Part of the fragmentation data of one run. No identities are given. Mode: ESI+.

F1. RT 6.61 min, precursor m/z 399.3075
x=399.3088 y=10000, x=309.2805 y=6479, x=310.2807 y=1627, x=304.2854 y=597, x=397.2880 y=542, x=171.9658 y=405, x=187.0266 y=398, x=286.1591 y=398, x=259.2444 y=384, x=85.0959 y=378, x=93.0689 y=364, x=320.2146 y=364, x=254.0932 y=330, x=381.2883 y=330.

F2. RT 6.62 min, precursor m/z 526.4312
x=526.4367 y=10000, x=509.4062 y=3066, x=245.1361 y=2993, x=301.1776 y=2095, x=312.2888 y=2020, x=309.1903 y=1870, x=510.4034 y=1796, x=263.1214 y=1770, x=133.1021 y=1595, x=471.2424 y=1595, x=227.1952 y=1571, x=197.1168 y=1547, x=296.1803 y=1547, x=183.1048 y=1497.

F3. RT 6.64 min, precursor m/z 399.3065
x=399.3095 y=10000, x=309.2805 y=1958, x=303.2932 y=1553, x=397.1912 y=546, x=107.0715 y=532, x=187.0305 y=358, x=296.2992 y=306, x=278.2245 y=296, x=310.2850 y=296, x=175.1470 y=278, x=300.1633 y=273, x=381.1951 y=254, x=356.1745 y=245, x=265.2488 y=217.

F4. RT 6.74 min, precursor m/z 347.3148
x=151.0945 y=10000, x=347.3198 y=5908, x=152.0983 y=2444, x=345.2016 y=1647, x=311.1913 y=1248, x=89.0588 y=1196, x=133.0777 y=1144, x=272.2497 y=1109, x=134.0863 y=1040, x=345.2391 y=988, x=219.2069 y=953, x=279.1573 y=867, x=90.0592 y=780, x=329.2611 y=780.

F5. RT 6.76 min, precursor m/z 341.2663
x=339.2513 y=10000, x=341.2627 y=7529, x=163.0773 y=7197, x=104.0694 y=4226, x=240.2332 y=3682, x=295.2335 y=3223, x=283.2599 y=2051, x=197.1165 y=2008, x=297.2991 y=1925, x=299.0739 y=1799, x=232.1723 y=1758, x=293.2061 y=1758, x=284.2635 y=1715, x=183.1389 y=1506.

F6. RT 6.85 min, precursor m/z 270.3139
x=167.1393 y=10000, x=169.0719 y=7561, x=121.1117 y=7316, x=85.1006 y=6951, x=251.1981 y=6951, x=131.0898 y=6828, x=211.2029 y=6828, x=141.1249 y=6463, x=95.0838 y=6340, x=229.2111 y=6217, x=247.2278 y=6098, x=169.0428 y=5975, x=237.2257 y=5975, x=149.1315 y=5853.

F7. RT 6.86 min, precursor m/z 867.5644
x=867.5649 y=10000, x=515.2665 y=771, x=256.2344 y=347, x=559.2900 y=315, x=255.2331 y=270, x=639.3579 y=172, x=273.1258 y=108, x=413.3093 y=105, x=249.1856 y=101, x=95.0445 y=100, x=359.2482 y=98, x=605.4620 y=98, x=444.2464 y=96, x=125.0921 y=92.

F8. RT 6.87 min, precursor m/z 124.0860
x=124.0865 y=10000, x=105.0674 y=441.

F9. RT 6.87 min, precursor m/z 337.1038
x=337.1065 y=10000, x=290.2125 y=1388, x=193.1136 y=917, x=289.2241 y=790, x=149.1243 y=764, x=217.1355 y=688, x=207.0894 y=662, x=189.1248 y=612, x=335.1746 y=229.

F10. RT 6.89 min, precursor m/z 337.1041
x=337.1041 y=10000, x=292.2547 y=1182, x=313.1442 y=850, x=253.1369 y=792, x=335.1729 y=504.

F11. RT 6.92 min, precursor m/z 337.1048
x=337.1045 y=10000, x=189.1656 y=476, x=335.2247 y=459, x=257.1407 y=407, x=319.2599 y=381, x=126.1350 y=338, x=263.1306 y=320, x=333.9326 y=286, x=222.0824 y=242, x=261.1567 y=199.

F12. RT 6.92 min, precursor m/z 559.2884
x=559.2872 y=10000, x=479.3916 y=677, x=439.3383 y=465, x=557.4194 y=285, x=283.1665 y=272, x=480.3967 y=225, x=225.1412 y=205, x=195.0602 y=202, x=319.2373 y=172, x=423.2660 y=172, x=353.2827 y=157, x=243.1125 y=155, x=239.0954 y=150, x=173.1299 y=142.

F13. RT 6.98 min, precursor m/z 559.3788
x=559.3821 y=10000, x=479.3962 y=721, x=480.4017 y=232, x=439.3376 y=214, x=239.0849 y=115, x=283.1734 y=114, x=479.3310 y=107, x=133.0841 y=98, x=455.3355 y=88, x=177.1143 y=82, x=256.2302 y=77, x=391.2862 y=71, x=481.3975 y=70, x=480.3444 y=57.

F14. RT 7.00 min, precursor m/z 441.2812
x=441.2816 y=10000, x=239.1512 y=140, x=424.3128 y=128, x=281.1449 y=123, x=157.1230 y=121, x=299.1779 y=118, x=399.2508 y=90, x=282.2798 y=85, x=367.2252 y=80, x=439.2978 y=80, x=273.2556 y=77, x=219.1393 y=76, x=191.1744 y=74, x=383.2773 y=71.

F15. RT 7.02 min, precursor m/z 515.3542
x=515.3544 y=10000, x=435.3646 y=1377, x=513.3539 y=349, x=436.3709 y=151, x=133.0817 y=121, x=239.1483 y=113, x=469.2610 y=102, x=305.2346 y=87, x=473.3159 y=86, x=97.1012 y=85, x=227.1286 y=82, x=229.1395 y=80, x=356.2758 y=80, x=276.1742 y=78.

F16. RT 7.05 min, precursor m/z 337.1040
x=337.1078 y=10000, x=165.0952 y=547, x=335.2645 y=515, x=239.2294 y=461, x=275.2701 y=407, x=335.1401 y=279.

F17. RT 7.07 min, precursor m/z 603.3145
x=603.3160 y=10000, x=523.4169 y=1473, x=483.3648 y=511, x=484.3720 y=334, x=283.1711 y=322, x=601.1998 y=303, x=347.2556 y=275, x=327.2032 y=263, x=420.2603 y=254, x=527.3201 y=238, x=97.0977 y=226, x=435.3740 y=226, x=219.1088 y=220, x=165.0901 y=207.

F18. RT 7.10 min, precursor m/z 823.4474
x=823.4454 y=10000, x=703.4974 y=840, x=821.5173 y=478, x=723.5036 y=464, x=704.5024 y=336, x=441.2286 y=304, x=722.5145 y=249, x=820.5338 y=247, x=743.5419 y=211, x=744.5391 y=195, x=287.1501 y=193, x=314.1864 y=187, x=327.1417 y=167, x=821.5945 y=163.

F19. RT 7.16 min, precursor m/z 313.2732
x=313.2700 y=10000, x=149.0563 y=6680, x=279.2357 y=2842, x=111.1158 y=2261, x=137.0621 y=2192, x=164.1514 y=1986, x=255.1317 y=1952, x=268.2698 y=1918, x=105.0324 y=1713, x=163.0712 y=1678, x=297.2831 y=1506, x=175.1087 y=1472, x=311.2433 y=1472, x=311.1429 y=1267.

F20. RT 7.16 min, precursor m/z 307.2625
x=307.2593 y=10000, x=109.0993 y=5894, x=261.2137 y=4329, x=163.1088 y=2686, x=189.1660 y=2612, x=162.0981 y=2426, x=135.1112 y=2351, x=266.1459 y=2239, x=123.1139 y=2201, x=153.0017 y=2126, x=289.1292 y=1829, x=179.1427 y=1791, x=107.0859 y=1642, x=163.1463 y=1455.

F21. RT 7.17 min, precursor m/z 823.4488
x=823.4463 y=10000, x=703.4894 y=1758, x=331.1748 y=529, x=723.5063 y=464, x=349.2776 y=369, x=807.3918 y=347, x=821.4528 y=334, x=821.5008 y=334, x=556.5093 y=304, x=743.5174 y=304, x=320.1767 y=291, x=443.2413 y=282, x=184.0762 y=269, x=413.2290 y=252.

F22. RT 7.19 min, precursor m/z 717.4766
x=717.4761 y=10000, x=171.1176 y=1243, x=715.4462 y=1243, x=245.1276 y=1079, x=189.1674 y=1066, x=264.1674 y=984, x=265.1376 y=956, x=98.1040 y=929, x=387.2495 y=901, x=403.2834 y=833, x=165.0887 y=792, x=540.4565 y=751, x=714.4991 y=751, x=183.1001 y=738.

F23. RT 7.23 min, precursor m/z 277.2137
x=277.2105 y=10000, x=167.1047 y=4785, x=138.0533 y=2974, x=120.0436 y=2844, x=218.1075 y=2803, x=109.0651 y=2759, x=233.1239 y=2629, x=261.2207 y=2457, x=107.0882 y=2413, x=121.1027 y=2413, x=191.0877 y=2241, x=195.0602 y=2112, x=231.2114 y=1982, x=183.1350 y=1681.

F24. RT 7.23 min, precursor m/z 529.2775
x=529.2769 y=10000, x=527.3281 y=583, x=233.1133 y=579, x=409.3197 y=497, x=319.2289 y=411, x=449.3250 y=407, x=485.2366 y=399, x=277.2105 y=349, x=527.3587 y=312, x=187.1498 y=296, x=163.1522 y=288, x=171.1046 y=288, x=445.2868 y=288, x=279.2387 y=263.

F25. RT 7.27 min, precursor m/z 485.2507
x=485.2485 y=10000, x=405.2950 y=404, x=177.1158 y=378, x=431.2599 y=334, x=195.1201 y=317, x=412.2945 y=308, x=291.1907 y=304, x=197.1378 y=291, x=405.3480 y=291, x=275.0882 y=286, x=153.1208 y=252, x=375.1724 y=252, x=123.0833 y=247, x=159.1048 y=243.

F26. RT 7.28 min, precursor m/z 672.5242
x=672.5310 y=10000, x=655.5042 y=2217, x=133.0817 y=1670, x=611.4695 y=1224, x=175.0958 y=1141, x=365.1346 y=1058, x=177.1133 y=974, x=89.0611 y=946, x=343.2276 y=937, x=394.3295 y=928, x=480.4190 y=826, x=353.1689 y=816, x=283.2552 y=789, x=485.2552 y=751.

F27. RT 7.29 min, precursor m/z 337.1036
x=337.1053 y=10000, x=335.2568 y=637, x=237.1637 y=583, x=97.1022 y=402, x=335.1961 y=348, x=277.2131 y=268, x=309.2074 y=261, x=297.3270 y=221, x=249.1427 y=121.

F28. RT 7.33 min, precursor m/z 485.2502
x=485.2518 y=10000, x=405.3612 y=1210, x=195.1203 y=676, x=406.3579 y=507, x=243.2296 y=396, x=225.2212 y=323, x=107.0692 y=268, x=397.2036 y=198, x=133.0895 y=144, x=408.3697 y=142, x=227.2021 y=136, x=305.2366 y=136, x=379.1637 y=134, x=265.0956 y=128.

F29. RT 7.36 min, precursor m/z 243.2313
x=243.2290 y=10000, x=103.0756 y=1387, x=89.0591 y=1328, x=85.1038 y=706, x=93.0721 y=553, x=135.1220 y=553, x=187.1656 y=519, x=145.1285 y=502, x=131.1085 y=477, x=191.1578 y=417, x=219.1911 y=357, x=205.1923 y=332, x=173.1482 y=298.

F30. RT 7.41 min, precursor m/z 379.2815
x=379.2853 y=10000, x=227.0802 y=1050, x=157.0849 y=908, x=279.2294 y=791, x=149.0520 y=739, x=334.2015 y=649, x=339.1735 y=623, x=232.1233 y=584, x=363.2901 y=350.

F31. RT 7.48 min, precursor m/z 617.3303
x=617.3284 y=10000, x=497.3793 y=760, x=615.3755 y=291, x=239.0844 y=285, x=537.3784 y=180, x=615.4233 y=120, x=317.1715 y=118, x=498.3804 y=118, x=587.4178 y=104, x=187.1505 y=99, x=498.4195 y=99, x=133.0885 y=95, x=538.4290 y=89, x=499.3741 y=79.

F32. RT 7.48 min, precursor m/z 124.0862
x=124.0866 y=10000, x=107.0828 y=884.

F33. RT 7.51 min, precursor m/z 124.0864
x=124.0856 y=10000, x=107.0624 y=1061.

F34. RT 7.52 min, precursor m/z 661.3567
x=661.3565 y=10000, x=541.4027 y=1157, x=659.3997 y=355, x=542.4125 y=310, x=581.4532 y=172, x=265.0990 y=149, x=337.0952 y=108, x=287.1486 y=103, x=659.4747 y=88, x=266.1085 y=85, x=343.3291 y=84, x=239.0861 y=83, x=284.1112 y=76, x=89.0570 y=67.

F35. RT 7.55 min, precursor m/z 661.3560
x=661.3582 y=10000, x=541.4102 y=847, x=581.4568 y=508, x=659.4102 y=299, x=542.3967 y=274, x=557.3941 y=234, x=243.1188 y=232, x=177.1131 y=213, x=582.4785 y=201, x=581.3985 y=197, x=212.2503 y=187, x=347.2614 y=185, x=133.0855 y=175, x=273.1935 y=167.

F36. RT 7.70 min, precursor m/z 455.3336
x=455.3334 y=10000, x=205.1997 y=610, x=321.2724 y=551, x=121.1010 y=445, x=95.0495 y=425, x=321.2448 y=425, x=313.3846 y=398, x=166.1516 y=365, x=295.1543 y=352, x=436.3616 y=345, x=438.3426 y=338, x=283.1658 y=332, x=338.1113 y=332, x=401.3098 y=319.

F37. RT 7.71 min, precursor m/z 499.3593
x=499.3625 y=10000, x=497.3625 y=2351, x=133.0870 y=1586, x=91.0463 y=1343, x=222.0783 y=1194, x=151.1025 y=1138, x=185.1114 y=1082, x=197.0793 y=1063, x=369.9406 y=1026, x=423.3339 y=1008, x=225.2572 y=970, x=178.1165 y=952, x=159.1114 y=933, x=437.2304 y=933.

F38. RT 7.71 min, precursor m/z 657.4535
x=657.4529 y=10000, x=375.1993 y=157, x=225.1223 y=124, x=630.4587 y=115, x=189.1110 y=112, x=461.2390 y=109, x=525.3232 y=109, x=253.2173 y=107, x=339.1401 y=106, x=601.4106 y=104, x=133.1025 y=103, x=93.0695 y=101, x=361.2130 y=96, x=462.3877 y=96.

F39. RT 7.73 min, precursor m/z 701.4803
x=701.4821 y=10000, x=699.4321 y=975, x=295.9386 y=558, x=699.4767 y=544, x=175.1523 y=407, x=459.3465 y=358, x=173.1307 y=319, x=325.2772 y=319, x=383.3105 y=319, x=282.1383 y=314, x=405.2295 y=314, x=151.1090 y=274, x=404.3064 y=260, x=425.3903 y=260.

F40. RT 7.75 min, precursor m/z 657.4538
x=657.4557 y=10000, x=655.4491 y=583, x=276.2754 y=473, x=235.1735 y=382, x=237.1579 y=377, x=117.0899 y=337, x=383.3109 y=327, x=602.4233 y=317, x=103.0722 y=292, x=359.1740 y=292, x=594.3152 y=287, x=299.1440 y=282, x=267.1438 y=272, x=242.2714 y=267.

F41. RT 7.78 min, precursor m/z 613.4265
x=613.4265 y=10000, x=611.4247 y=854, x=319.2319 y=837, x=125.0968 y=740, x=546.4489 y=724, x=319.1881 y=651, x=161.1168 y=569, x=293.1735 y=553, x=530.4081 y=529, x=426.3391 y=512, x=133.0873 y=504, x=191.1075 y=488, x=340.2846 y=471, x=593.4249 y=464.

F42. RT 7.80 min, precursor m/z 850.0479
x=807.9984 y=10000, x=850.0491 y=3706, x=675.9872 y=2512, x=809.0099 y=2395, x=655.9678 y=1378, x=563.9863 y=1061, x=847.5690 y=966, x=543.9574 y=877, x=431.9420 y=729, x=232.9217 y=663, x=395.2248 y=612, x=337.9416 y=582, x=317.9362 y=523, x=584.0095 y=523.

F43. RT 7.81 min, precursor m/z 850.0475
x=807.9996 y=10000, x=850.0499 y=2183, x=675.9884 y=1945, x=808.9927 y=1870, x=543.9608 y=865, x=228.9091 y=840, x=248.9201 y=799, x=563.9607 y=684, x=461.2837 y=576, x=506.3445 y=568, x=847.5823 y=560, x=273.0949 y=552, x=360.9348 y=552, x=449.3564 y=552.

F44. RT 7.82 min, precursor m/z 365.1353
x=365.1403 y=10000, x=307.1501 y=1119, x=309.1648 y=1059, x=209.1206 y=999, x=256.0641 y=862, x=345.1236 y=802, x=221.2269 y=726, x=279.1187 y=635, x=221.1774 y=605, x=347.3261 y=545, x=359.9197 y=333.

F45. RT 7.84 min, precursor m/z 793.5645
x=793.5666 y=10000, x=791.5162 y=381, x=790.5781 y=186, x=184.0735 y=141, x=791.6024 y=130, x=621.8700 y=87, x=513.3652 y=86, x=283.2548 y=85, x=789.6155 y=83, x=280.1608 y=79, x=117.0899 y=78, x=243.1557 y=73, x=173.1383 y=71, x=437.2313 y=69.

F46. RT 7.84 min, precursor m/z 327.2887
x=265.2546 y=10000, x=95.0855 y=5698, x=114.0934 y=4639, x=115.0734 y=3237, x=325.1548 y=2947, x=245.2187 y=2803, x=300.2609 y=2561, x=263.2322 y=2512, x=282.2750 y=2463, x=248.2403 y=2319, x=247.2443 y=2222, x=309.2915 y=2125, x=170.0399 y=2029, x=139.1057 y=1981.

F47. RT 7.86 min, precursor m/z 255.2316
x=255.2277 y=10000, x=95.0885 y=4817, x=223.2085 y=4346, x=209.1908 y=3613, x=191.1778 y=2068, x=219.2136 y=1807, x=113.0944 y=1754, x=123.1198 y=1702, x=192.1889 y=1702, x=121.1049 y=1624, x=97.0564 y=1492, x=153.1291 y=1466, x=121.0969 y=1439, x=206.1979 y=1230.

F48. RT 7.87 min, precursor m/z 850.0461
x=808.0002 y=10000, x=850.0410 y=2908, x=809.0013 y=2355, x=675.9743 y=1860, x=563.9727 y=1327, x=847.5614 y=1047, x=386.3936 y=1038, x=543.7155 y=767, x=523.9482 y=757, x=247.9352 y=692, x=779.4490 y=663, x=359.9431 y=598, x=259.9450 y=589, x=427.2324 y=561.

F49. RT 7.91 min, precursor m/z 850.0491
x=807.9982 y=10000, x=850.0473 y=2585, x=808.9944 y=1302, x=675.9923 y=1202, x=164.9628 y=1176, x=299.9308 y=941, x=563.9692 y=877, x=193.1608 y=778, x=328.1636 y=751, x=482.9940 y=742, x=543.9643 y=723, x=847.5502 y=687, x=467.3709 y=678, x=243.2109 y=633.

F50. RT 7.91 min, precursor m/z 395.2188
x=395.2232 y=10000, x=393.2919 y=5786, x=241.1970 y=2673, x=393.2289 y=1919, x=95.0852 y=1860, x=257.2116 y=1860, x=213.1593 y=1744, x=116.0645 y=1511, x=377.3297 y=1483, x=271.1286 y=1425, x=353.1820 y=1395, x=221.2296 y=1221, x=161.1272 y=1075, x=309.1575 y=1047.

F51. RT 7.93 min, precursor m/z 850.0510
x=808.0016 y=10000, x=850.0397 y=3442, x=675.9761 y=3098, x=809.0023 y=1400, x=543.9671 y=1373, x=460.9889 y=1039, x=563.9549 y=1021, x=429.2647 y=984, x=431.9452 y=732, x=398.9783 y=714, x=432.9456 y=714, x=221.1263 y=677, x=245.0412 y=668, x=223.1004 y=651.

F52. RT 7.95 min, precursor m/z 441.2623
x=441.2569 y=10000, x=307.2765 y=933, x=221.1914 y=858, x=93.0714 y=782, x=385.1885 y=769, x=250.1208 y=719, x=423.3583 y=719, x=353.3221 y=693, x=95.0848 y=668, x=327.2920 y=656, x=187.1445 y=643, x=171.1161 y=630, x=125.0561 y=618, x=209.0815 y=618.

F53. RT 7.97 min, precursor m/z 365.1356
x=365.1313 y=10000, x=328.2178 y=1359, x=149.0238 y=1339, x=99.1181 y=1283, x=345.2726 y=1207, x=249.0741 y=1000, x=224.0611 y=944, x=165.0179 y=849, x=363.3015 y=792, x=167.1032 y=717, x=255.2159 y=660, x=363.2625 y=641, x=133.1074 y=547, x=239.1373 y=396.

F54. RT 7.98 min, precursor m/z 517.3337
x=311.2946 y=10000, x=312.2961 y=5151, x=515.3672 y=3611, x=161.0193 y=2576, x=241.1873 y=2207, x=191.0997 y=2174, x=247.1648 y=2174, x=109.0628 y=2074, x=451.2029 y=2074, x=139.0790 y=2040, x=218.8729 y=1973, x=310.2246 y=1973, x=133.0824 y=1940, x=215.1288 y=1940.

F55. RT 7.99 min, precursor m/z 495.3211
x=311.2946 y=10000, x=495.3185 y=7212, x=312.2949 y=4878, x=493.3471 y=2729, x=221.1346 y=1770, x=177.1116 y=1714, x=203.1333 y=1582, x=453.3344 y=1544, x=313.2926 y=1488, x=227.2049 y=1281, x=479.3795 y=1281, x=309.2969 y=1243, x=156.1516 y=1224, x=463.3278 y=1205.

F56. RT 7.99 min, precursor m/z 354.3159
x=354.3161 y=10000, x=332.3006 y=4199, x=331.3014 y=4128, x=323.1473 y=2313, x=337.3008 y=2206, x=350.3144 y=2100, x=349.3348 y=1886, x=230.1505 y=1780, x=81.0690 y=1743, x=335.2935 y=1602, x=213.1617 y=1531, x=349.3796 y=1459, x=351.9560 y=1423, x=335.1752 y=1388.

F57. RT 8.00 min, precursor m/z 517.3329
x=515.3679 y=10000, x=517.3331 y=8311, x=311.2970 y=7114, x=312.2972 y=7065, x=514.3359 y=4875, x=226.1124 y=4280, x=209.1134 y=3831, x=133.0871 y=3384, x=267.2682 y=3384, x=278.1553 y=3333, x=458.2839 y=3235, x=362.2212 y=3135, x=401.2324 y=3083, x=417.2917 y=2935.

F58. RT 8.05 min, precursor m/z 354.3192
x=354.3193 y=10000, x=331.3011 y=6831, x=307.2609 y=2250, x=169.0843 y=2141, x=141.1110 y=2059, x=349.3062 y=1680, x=308.2666 y=1653, x=251.0400 y=1437, x=197.1379 y=1301, x=332.3007 y=1301, x=117.0674 y=1273, x=265.2174 y=1246, x=267.2518 y=1165, x=289.2400 y=1165.

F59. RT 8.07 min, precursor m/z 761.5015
x=761.5008 y=10000, x=703.4935 y=895, x=704.4952 y=223, x=495.2461 y=135, x=477.2275 y=126, x=309.1896 y=113, x=518.1638 y=103, x=311.2962 y=96, x=449.3001 y=90, x=757.5424 y=89, x=169.1031 y=88, x=177.1280 y=88, x=705.5270 y=88, x=758.5635 y=88.

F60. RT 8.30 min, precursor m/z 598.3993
x=598.3999 y=10000, x=596.4321 y=5072, x=171.1201 y=3804, x=454.3026 y=3512, x=123.0445 y=3269, x=211.1465 y=3171, x=232.1284 y=3171, x=265.1382 y=3171, x=322.2372 y=3171, x=409.2115 y=3072, x=406.3557 y=2879, x=343.1945 y=2829, x=207.2038 y=2780, x=233.1537 y=2780.

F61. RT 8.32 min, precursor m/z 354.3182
x=331.3042 y=10000, x=235.1046 y=3589, x=147.1164 y=2307, x=352.2131 y=2019, x=327.2882 y=1987, x=95.0835 y=1763, x=230.1421 y=1699, x=332.3033 y=1666, x=113.0768 y=1635, x=229.0989 y=1571, x=331.1157 y=1571, x=251.2708 y=1506, x=331.1642 y=1475, x=313.2960 y=1250.

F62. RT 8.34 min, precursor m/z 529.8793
x=89.0576 y=10000, x=377.2134 y=10000, x=375.2004 y=9844, x=467.3509 y=8423, x=179.1219 y=7793, x=341.3355 y=7402, x=378.2340 y=6064, x=525.2863 y=5513, x=159.1200 y=5356, x=469.2957 y=5273, x=244.1263 y=5195, x=297.3227 y=5195, x=521.3768 y=5117, x=211.0970 y=5039.

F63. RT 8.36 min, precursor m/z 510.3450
x=510.3437 y=10000, x=177.1111 y=1915, x=175.1114 y=1831, x=239.1447 y=1780, x=133.0884 y=1509, x=421.2343 y=1509, x=105.0692 y=1254, x=374.7112 y=1254, x=481.2612 y=1220, x=97.0675 y=1204, x=161.0958 y=1119, x=96.0825 y=1102, x=127.0762 y=1085, x=373.2190 y=1085.

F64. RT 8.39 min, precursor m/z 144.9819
x=144.9835 y=10000, x=121.9676 y=4585, x=104.0688 y=2659, x=117.9804 y=2026, x=103.9534 y=1428.

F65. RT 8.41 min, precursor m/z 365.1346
x=365.1354 y=10000, x=261.1565 y=1235, x=247.1299 y=1131, x=363.2534 y=863, x=225.1077 y=759, x=179.0720 y=685, x=243.1032 y=670, x=363.2071 y=655, x=363.1770 y=565, x=309.1668 y=551, x=191.0762 y=521, x=363.1458 y=402.

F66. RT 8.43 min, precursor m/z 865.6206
x=865.6208 y=10000, x=477.3531 y=204, x=471.2961 y=157, x=862.6714 y=157, x=495.3041 y=130, x=861.7289 y=106, x=861.6705 y=100, x=253.1474 y=92, x=259.1563 y=90, x=265.0514 y=89, x=375.2081 y=89, x=339.3313 y=88, x=225.1417 y=84, x=259.1216 y=83.

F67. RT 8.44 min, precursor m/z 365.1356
x=365.1349 y=10000, x=307.2660 y=1218, x=363.1510 y=1025, x=104.0729 y=921, x=243.0863 y=906, x=345.1347 y=847, x=363.2580 y=758, x=121.1064 y=178.

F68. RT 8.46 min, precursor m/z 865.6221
x=865.6169 y=10000, x=402.1670 y=1799, x=149.0574 y=1682, x=215.1272 y=1613, x=475.3712 y=1613, x=267.1590 y=1565, x=863.5784 y=1565, x=561.3434 y=1495, x=470.2930 y=1472, x=485.3402 y=1332, x=569.3773 y=1332, x=187.1013 y=1262, x=304.1606 y=1238, x=321.2009 y=1238.

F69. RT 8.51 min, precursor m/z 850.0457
x=808.0098 y=10000, x=850.0455 y=3857, x=809.0173 y=2012, x=675.9766 y=1437, x=543.9596 y=883, x=460.9805 y=756, x=245.9386 y=709, x=165.0988 y=555, x=451.9517 y=535, x=236.9540 y=528, x=381.2299 y=488, x=469.9564 y=475, x=809.9922 y=475, x=302.1777 y=468.

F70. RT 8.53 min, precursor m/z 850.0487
x=807.9990 y=10000, x=850.0458 y=3369, x=809.0121 y=1884, x=675.9814 y=1866, x=563.9604 y=1354, x=431.9531 y=870, x=319.9408 y=858, x=847.5676 y=732, x=533.3808 y=697, x=411.9294 y=692, x=287.9971 y=599, x=523.9550 y=576, x=432.9590 y=553, x=213.9812 y=547.

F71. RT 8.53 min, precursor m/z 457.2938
x=457.2902 y=10000, x=455.3507 y=1533, x=180.0992 y=1126, x=213.1181 y=1045, x=115.0731 y=1017, x=235.0512 y=991, x=175.1322 y=746, x=303.2285 y=651, x=179.0995 y=611, x=395.3775 y=611, x=455.2354 y=611, x=454.3808 y=583, x=437.3535 y=570, x=291.1934 y=556.

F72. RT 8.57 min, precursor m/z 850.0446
x=807.9973 y=10000, x=850.0524 y=4150, x=808.9967 y=1771, x=299.9258 y=1103, x=655.9755 y=953, x=563.9703 y=741, x=675.9569 y=702, x=583.9944 y=696, x=411.9276 y=490, x=847.5502 y=468, x=369.2478 y=435, x=257.9594 y=407, x=366.3419 y=407, x=675.9862 y=407.

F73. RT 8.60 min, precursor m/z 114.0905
x=114.0920 y=10000, x=85.9442 y=3008.

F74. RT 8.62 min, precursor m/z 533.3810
x=533.3802 y=10000, x=531.3798 y=1151, x=531.4072 y=1093, x=296.2538 y=554, x=209.0845 y=524, x=531.2166 y=524, x=293.1705 y=452, x=275.1329 y=444, x=236.1328 y=430, x=259.1249 y=401, x=251.0401 y=393, x=291.2079 y=386, x=175.1023 y=379, x=280.1223 y=371.

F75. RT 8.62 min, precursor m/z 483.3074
x=483.3078 y=10000, x=189.1667 y=2225, x=227.1186 y=1727, x=205.2013 y=1702, x=109.0664 y=1649, x=124.0820 y=1571, x=223.0933 y=1571, x=395.1999 y=1492, x=139.0724 y=1466, x=225.0373 y=1466, x=111.1152 y=1439, x=261.1699 y=1414, x=125.0956 y=1388, x=181.2000 y=1283.

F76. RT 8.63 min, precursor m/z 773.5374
x=773.5387 y=10000, x=339.3236 y=978, x=770.6049 y=677, x=693.9927 y=556, x=771.5460 y=418, x=573.3631 y=397, x=771.5043 y=287, x=281.2480 y=273, x=503.2893 y=252, x=771.6026 y=245, x=360.2510 y=238, x=214.0066 y=228, x=214.1121 y=225, x=523.2973 y=218.

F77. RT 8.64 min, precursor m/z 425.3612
x=425.3666 y=10000, x=244.2167 y=1603, x=203.1810 y=1047, x=423.2546 y=801, x=322.3071 y=630, x=111.0544 y=577, x=123.1146 y=577, x=161.0997 y=555, x=377.2392 y=555, x=423.1895 y=491, x=121.1000 y=459, x=189.0035 y=459, x=368.1859 y=449, x=366.1618 y=385.

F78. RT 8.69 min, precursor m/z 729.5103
x=729.5145 y=10000, x=727.5165 y=1274, x=175.1341 y=1005, x=337.1001 y=1005, x=339.3293 y=939, x=727.4708 y=921, x=197.0861 y=884, x=713.6753 y=875, x=264.2401 y=800, x=247.1270 y=735, x=319.1566 y=726, x=173.1579 y=660, x=425.2618 y=660, x=385.2173 y=614.

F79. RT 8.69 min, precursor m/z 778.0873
x=693.9977 y=10000, x=175.1322 y=8506, x=117.0895 y=7080, x=736.0379 y=4636, x=233.1771 y=3977, x=775.5478 y=3230, x=695.0074 y=2610, x=234.1778 y=2117, x=206.1357 y=1552, x=211.1285 y=1515, x=367.2695 y=1515, x=541.9661 y=1515, x=368.2690 y=1405, x=391.1120 y=1387.

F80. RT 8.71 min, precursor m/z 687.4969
x=687.4983 y=10000, x=685.4829 y=9502, x=355.0645 y=2194, x=223.0635 y=1112, x=233.1735 y=784, x=285.0126 y=731, x=446.1261 y=717, x=359.0326 y=687, x=339.2489 y=664, x=225.0436 y=612, x=429.1024 y=605, x=503.1217 y=575, x=247.1675 y=537, x=684.4073 y=537.

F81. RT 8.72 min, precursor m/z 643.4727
x=643.4714 y=10000, x=641.4639 y=2578, x=287.2063 y=862, x=137.1057 y=838, x=427.3550 y=773, x=175.1077 y=629, x=235.0876 y=580, x=390.2311 y=556, x=553.3784 y=532, x=411.3634 y=524, x=265.1781 y=492, x=477.3618 y=492, x=214.0055 y=475, x=377.2139 y=475.

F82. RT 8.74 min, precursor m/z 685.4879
x=685.4817 y=10000, x=683.4807 y=1340, x=231.1570 y=1183, x=243.1835 y=978, x=371.1015 y=966, x=175.1483 y=894, x=101.0948 y=881, x=431.3040 y=870, x=175.1382 y=845, x=643.4292 y=773, x=263.2464 y=749, x=576.4367 y=749, x=597.9434 y=749, x=186.1130 y=701.

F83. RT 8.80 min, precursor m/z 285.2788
x=257.2475 y=10000, x=258.2511 y=3077, x=167.1050 y=2747, x=220.2187 y=2289, x=275.2562 y=2188, x=125.0906 y=1780, x=267.2282 y=1678, x=165.0932 y=1653, x=242.2805 y=1526, x=225.1752 y=1399, x=199.1721 y=1374, x=98.1015 y=1323, x=219.2218 y=1221, x=261.9028 y=1221.

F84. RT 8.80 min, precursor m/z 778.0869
x=693.9908 y=10000, x=117.0908 y=3694, x=736.0291 y=2639, x=233.1772 y=2367, x=778.0942 y=1792, x=317.9559 y=1190, x=737.0534 y=1163, x=234.1844 y=1053, x=234.9731 y=1053, x=775.5101 y=1053, x=775.5770 y=1013, x=173.1514 y=985, x=327.9793 y=930, x=97.0625 y=917.

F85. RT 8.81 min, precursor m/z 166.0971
x=166.0984 y=10000, x=165.1085 y=2197, x=165.0664 y=1726, x=166.3486 y=291.

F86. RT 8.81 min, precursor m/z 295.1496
x=295.1506 y=10000, x=195.1009 y=4604, x=217.1182 y=3237, x=123.0805 y=3167, x=235.1381 y=2878, x=177.1661 y=2627, x=136.0863 y=2338, x=101.0519 y=2195, x=243.1803 y=2195, x=196.1075 y=2014, x=227.1878 y=2014, x=278.1780 y=1942, x=293.2040 y=1870, x=178.1677 y=1835.

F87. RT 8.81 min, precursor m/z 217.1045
x=217.1037 y=10000, x=175.1009 y=2566.

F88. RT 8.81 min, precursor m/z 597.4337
x=597.4335 y=10000, x=117.0910 y=5732, x=317.1780 y=3105, x=173.1529 y=2394, x=310.2427 y=2109, x=239.1653 y=2014, x=291.2118 y=2014, x=536.4676 y=1801, x=101.0671 y=1635, x=275.1665 y=1611, x=241.1496 y=1516, x=104.0707 y=1493, x=217.1946 y=1422, x=314.2770 y=1422.

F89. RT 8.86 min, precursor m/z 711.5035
x=711.4984 y=10000, x=227.2029 y=5830, x=213.1049 y=5640, x=117.0903 y=3318, x=377.2199 y=3127, x=357.0735 y=3032, x=283.2657 y=2986, x=305.2505 y=2986, x=412.1690 y=2986, x=612.4213 y=2939, x=337.0895 y=2891, x=401.2404 y=2749, x=708.5711 y=2703, x=709.7065 y=2654.

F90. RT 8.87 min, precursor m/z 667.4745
x=667.4764 y=10000, x=99.0799 y=1327, x=359.0236 y=1164, x=291.2184 y=1069, x=175.1336 y=925, x=429.0899 y=906, x=361.1725 y=744, x=664.5832 y=744, x=665.4989 y=735, x=163.1422 y=725, x=209.0756 y=725, x=447.0982 y=706, x=391.3414 y=687, x=648.6931 y=687.

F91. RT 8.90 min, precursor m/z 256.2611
x=125.0951 y=10000, x=239.1290 y=9621, x=237.1870 y=7926, x=191.1743 y=4905.

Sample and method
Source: Homo sapiens
MS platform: maXis
Preparation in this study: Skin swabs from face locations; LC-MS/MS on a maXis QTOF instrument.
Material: facial skin swab
Time: day 1, 0 hours after first use
Treatment: Colgate facial cleanser
Dataset: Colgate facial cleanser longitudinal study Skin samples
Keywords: Facial cleanser, skin, temporal
